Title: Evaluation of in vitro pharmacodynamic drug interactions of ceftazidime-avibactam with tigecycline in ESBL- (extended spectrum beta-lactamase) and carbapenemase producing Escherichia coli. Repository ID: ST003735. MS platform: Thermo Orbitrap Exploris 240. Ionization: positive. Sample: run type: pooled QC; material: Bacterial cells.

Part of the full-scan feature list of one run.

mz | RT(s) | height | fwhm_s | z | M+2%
413.2754 | 207 | 2.8e6 | 23 | - | -
87.0996 | 207 | 5.2e5 | 10 | - | -
403.1496 | 208 | 3.5e6 | 20 | - | -
579.3577 | 208 | 5.3e5 | 36 | - | -
213.1596 | 208 | 2.6e6 | 36 | - | -
316.2098 | 209 | 6.3e5 | 10 | - | -
633.3119 | 210 | 1.3e6 | 19 | - | -
231.2163 | 211 | 1.0e6 | 8 | - | -
404.1528 | 211 | 8.1e5 | 16 | - | -
718.3647 | 211 | 5.2e5 | 6 | - | -
647.4325 | 211 | 5.1e5 | 19 | - | -
552.3499 | 211 | 5.1e5 | 16 | - | -
316.2108 | 212 | 6.6e5 | 12 | - | -
132.1017 | 214 | 5.6e6 | 12 | - | -
171.1490 | 214 | 3.7e6 | 18 | 1 | -
200.1473 | 214 | 1.3e6 | 15 | - | -
437.3692 | 214 | 1.2e6 | 7 | 1 | -
245.1281 | 214 | 9.1e5 | 12 | - | -
259.1651 | 214 | 8.6e5 | 17 | - | -
364.1863 | 214 | 5.8e5 | 11 | - | -
617.4221 | 214 | 5.6e5 | 13 | - | -
633.4170 | 214 | 5.3e5 | 15 | - | -
634.3152 | 214 | 5.3e5 | 17 | - | -
550.3340 | 215 | 3.8e6 | 19 | - | -
459.2597 | 215 | 2.9e6 | 48 | 1 | -
302.2071 | 215 | 2.2e6 | 19 | 1 | -
338.2044 | 215 | 1.7e6 | 22 | - | -
359.1598 | 215 | 1.2e6 | 19 | - | -
281.0985 | 215 | 1.1e6 | 11 | - | -
651.4065 | 216 | 2.5e6 | 12 | 1 | -
247.1437 | 216 | 1.8e6 | 13 | - | -
532.3697 | 216 | 1.5e6 | 15 | 1 | -
121.0646 | 216 | 1.3e6 | 8 | - | -
557.4012 | 216 | 1.1e6 | 24 | 1 | -
399.2598 | 217 | 4.1e6 | 21 | - | -
564.3383 | 217 | 1.9e6 | 19 | 1 | -
653.4201 | 217 | 9.9e5 | 19 | - | -
570.3025 | 217 | 7.7e5 | 16 | - | -
317.2197 | 217 | 7.3e5 | 17 | - | -
185.1646 | 218 | 3.7e6 | 32 | 1 | -
566.3540 | 218 | 3.5e6 | 15 | - | -
354.1787 | 218 | 1.3e6 | 19 | - | -
551.3378 | 218 | 1.2e6 | 18 | - | -
229.0973 | 218 | 1.0e6 | 10 | - | -
228.4186 | 218 | 8.1e5 | 12 | - | -
234.1775 | 218 | 6.4e5 | 18 | - | -
482.2966 | 219 | 1.4e6 | 16 | 1 | -
219.1489 | 219 | 1.1e6 | 14 | - | -
497.2421 | 219 | 9.5e5 | 17 | 1 | -
87.0996 | 219 | 7.0e5 | 6 | - | -
272.1965 | 219 | 5.9e5 | 7 | - | -
673.3884 | 219 | 5.3e5 | 13 | - | -
629.4222 | 220 | 1.2e6 | 18 | - | -
233.1701 | 220 | 5.6e5 | 19 | - | -
231.1794 | 220 | 4.0e6 | 12 | - | -
72.0793 | 220 | 3.6e6 | 21 | - | -
233.1741 | 220 | 3.5e6 | 26 | - | -
231.1815 | 220 | 1.9e6 | 9 | - | -
231.2174 | 220 | 1.6e6 | 21 | - | -
270.1843 | 220 | 1.5e6 | 6 | - | -
567.3575 | 220 | 1.2e6 | 13 | 1 | -
236.1157 | 220 | 1.1e6 | 28 | - | -
400.2632 | 220 | 9.2e5 | 18 | - | -
231.1546 | 220 | 8.1e5 | 21 | - | -
598.3231 | 220 | 5.4e5 | 10 | - | -
605.3761 | 220 | 5.2e5 | 8 | - | -
585.4072 | 221 | 1.2e6 | 8 | 1 | -
358.1733 | 221 | 7.1e5 | 17 | - | -
577.3698 | 221 | 5.1e5 | 15 | - | -
374.1473 | 221 | 5.0e5 | 8 | - | -
232.1671 | 223 | 5.6e6 | 28 | - | -
211.1440 | 223 | 1.4e6 | 60 | - | -
248.1109 | 223 | 1.3e6 | 16 | - | -
279.1333 | 223 | 6.7e5 | 19 | - | -
271.1892 | 224 | 3.4e6 | 12 | 1 | -
200.1279 | 224 | 1.1e6 | 13 | - | -
548.3646 | 224 | 8.3e5 | 32 | - | -
87.0995 | 224 | 6.4e5 | 7 | - | -
528.3493 | 224 | 5.6e5 | 8 | - | -
560.3282 | 224 | 5.5e5 | 18 | - | -
270.1829 | 225 | 1.7e6 | 8 | - | -
461.3329 | 225 | 1.3e6 | 13 | 1 | -
342.2493 | 225 | 9.8e5 | 10 | - | -
231.1859 | 225 | 8.0e5 | 11 | - | -
69.0697 | 225 | 5.2e5 | 11 | - | -
332.3308 | 226 | 4.2e6 | 74 | - | -
461.2423 | 226 | 3.1e6 | 22 | 1 | -
112.0867 | 226 | 2.8e6 | 9 | - | -
231.1229 | 226 | 1.6e6 | 10 | - | -
639.4189 | 226 | 9.8e5 | 10 | - | -
231.1513 | 226 | 8.1e5 | 4 | - | -
231.0763 | 226 | 5.8e5 | 21 | - | -
86.0946 | 227 | 1.1e6 | 35 | - | -
760.4695 | 227 | 5.5e5 | 13 | - | -
556.3331 | 227 | 5.4e5 | 22 | - | -
723.3910 | 228 | 1.1e6 | 17 | - | -
386.2476 | 228 | 6.3e5 | 18 | - | -
562.3802 | 229 | 8.5e5 | 21 | - | -
548.3186 | 229 | 6.0e5 | 10 | - | -
87.0996 | 231 | 1.2e6 | 9 | - | -
221.0919 | 233 | 4.3e6 | 18 | 1 | -
385.2441 | 233 | 3.1e6 | 16 | - | -
493.2286 | 233 | 1.6e6 | 20 | - | -
271.1762 | 233 | 9.6e5 | 17 | - | -
221.1032 | 233 | 8.2e5 | 22 | - | -
120.0806 | 233 | 6.1e5 | 10 | - | -
555.3857 | 233 | 5.1e5 | 15 | 1 | -
426.2020 | 233 | 1.4e6 | 24 | - | -
627.4066 | 233 | 1.4e6 | 13 | 1 | -
639.4051 | 233 | 6.5e5 | 17 | - | -
241.1543 | 233 | 5.1e5 | 19 | - | -
319.2053 | 234 | 5.3e5 | 26 | - | -
352.1629 | 234 | 5.2e5 | 13 | - | -
160.1330 | 235 | 2.6e6 | 16 | 1 | -
542.3541 | 235 | 1.8e6 | 19 | - | -
196.0966 | 235 | 5.9e5 | 16 | - | -
259.1285 | 236 | 7.2e5 | 21 | - | -
120.0806 | 237 | 1.0e6 | 5 | - | -
779.5124 | 237 | 6.2e5 | 20 | 1 | -
116.0704 | 238 | 4.4e6 | 12 | - | -
548.2838 | 238 | 9.3e5 | 21 | - | -
270.1828 | 238 | 5.8e5 | 11 | - | -
104.1069 | 239 | 4.4e6 | 10 | - | -
131.1177 | 239 | 2.5e6 | 12 | 1 | -
532.3097 | 239 | 9.6e5 | 25 | - | -
229.1467 | 240 | 3.1e6 | 8 | - | -
512.3342 | 241 | 6.1e5 | 19 | - | -
380.2176 | 241 | 5.6e5 | 13 | - | -
70.0650 | 243 | 3.2e6 | 5 | - | -
70.0637 | 243 | 3.2e6 | 14 | - | -
577.3449 | 243 | 5.6e5 | 8 | - | -
442.2655 | 244 | 1.4e6 | 19 | 1 | -
348.1950 | 244 | 1.2e6 | 14 | 1 | -
213.1233 | 244 | 8.3e5 | 24 | - | -
120.0806 | 245 | 1.8e6 | 8 | - | -
454.2655 | 245 | 7.9e5 | 12 | - | -
335.1710 | 245 | 5.4e5 | 11 | - | -
738.4746 | 246 | 2.7e6 | 19 | 1 | 12
229.1999 | 246 | 1.4e6 | 6 | - | -
339.1659 | 247 | 2.9e6 | 18 | 1 | -
361.1948 | 247 | 1.9e6 | 43 | - | -
120.0654 | 247 | 6.8e5 | 22 | - | -
295.1759 | 247 | 2.2e6 | 37 | - | -
576.3410 | 248 | 1.2e6 | 19 | - | -
497.2349 | 248 | 5.6e5 | 7 | - | -
229.1084 | 249 | 1.8e6 | 5 | - | -
751.5060 | 249 | 1.2e6 | 11 | 1 | -
392.1926 | 249 | 6.0e5 | 11 | - | -
120.0806 | 250 | 2.4e6 | 6 | - | -
435.1757 | 251 | 6.3e5 | 32 | - | -
596.3278 | 252 | 6.0e5 | 9 | - | -
583.2964 | 253 | 1.4e6 | 18 | 1 | -
232.1617 | 253 | 9.2e5 | 19 | - | -
416.2152 | 253 | 9.0e5 | 18 | - | -
311.1597 | 253 | 7.8e5 | 20 | - | -
228.4187 | 253 | 6.8e5 | 12 | - | -
663.3222 | 253 | 6.5e5 | 11 | - | -
635.4116 | 254 | 4.1e6 | 16 | 1 | 8
74.0711 | 254 | 3.5e6 | 4 | - | -
355.1496 | 254 | 1.8e6 | 27 | - | -
656.3643 | 254 | 1.1e6 | 15 | - | -
554.3538 | 254 | 9.3e5 | 29 | - | -
242.1779 | 254 | 7.4e5 | 11 | - | -
273.1554 | 254 | 5.3e5 | 29 | - | -
229.1994 | 255 | 2.0e6 | 6 | - | -
229.1728 | 255 | 1.2e6 | 23 | - | -
432.1891 | 255 | 1.2e6 | 12 | - | -
583.3915 | 255 | 1.1e6 | 7 | - | -
229.1269 | 255 | 1.0e6 | 5 | - | -
231.1545 | 255 | 8.4e5 | 27 | - | -
229.0608 | 255 | 8.2e5 | 19 | - | -
531.3574 | 255 | 6.7e5 | 12 | - | -
229.1395 | 256 | 3.0e6 | 13 | - | -
229.2463 | 256 | 1.3e6 | 9 | - | -
229.1833 | 256 | 8.2e5 | 9 | - | -
229.1225 | 256 | 6.2e5 | 12 | - | -
71.0672 | 256 | 5.8e5 | 11 | - | -
74.0711 | 257 | 4.4e6 | 6 | - | -
120.0806 | 257 | 3.4e6 | 6 | - | -
228.4164 | 257 | 1.1e6 | 19 | - | -
467.2970 | 257 | 7.4e5 | 6 | - | -
457.3016 | 258 | 3.5e6 | 42 | 1 | -
183.1490 | 258 | 1.4e6 | 30 | - | -
267.1103 | 258 | 9.5e5 | 12 | - | -
251.1365 | 259 | 1.5e6 | 18 | - | -
587.3864 | 260 | 1.2e6 | 9 | - | -
86.0950 | 260 | 1.0e6 | 14 | - | -
669.3950 | 260 | 7.4e5 | 12 | - | -
558.3121 | 260 | 6.5e5 | 16 | - | -
543.3597 | 260 | 6.5e5 | 9 | - | -
612.3804 | 260 | 5.3e5 | 7 | - | -
132.0995 | 260 | 1.4e6 | 13 | - | -
536.3045 | 260 | 8.3e5 | 17 | - | -
229.1005 | 260 | 5.1e5 | 13 | - | -
229.0636 | 261 | 1.1e6 | 17 | - | -
578.3209 | 261 | 9.6e5 | 24 | - | -
229.1290 | 261 | 8.3e5 | 15 | - | -
229.1180 | 261 | 7.5e5 | 16 | - | -
561.2996 | 261 | 6.3e5 | 13 | - | -
229.2156 | 261 | 5.2e5 | 7 | - | -
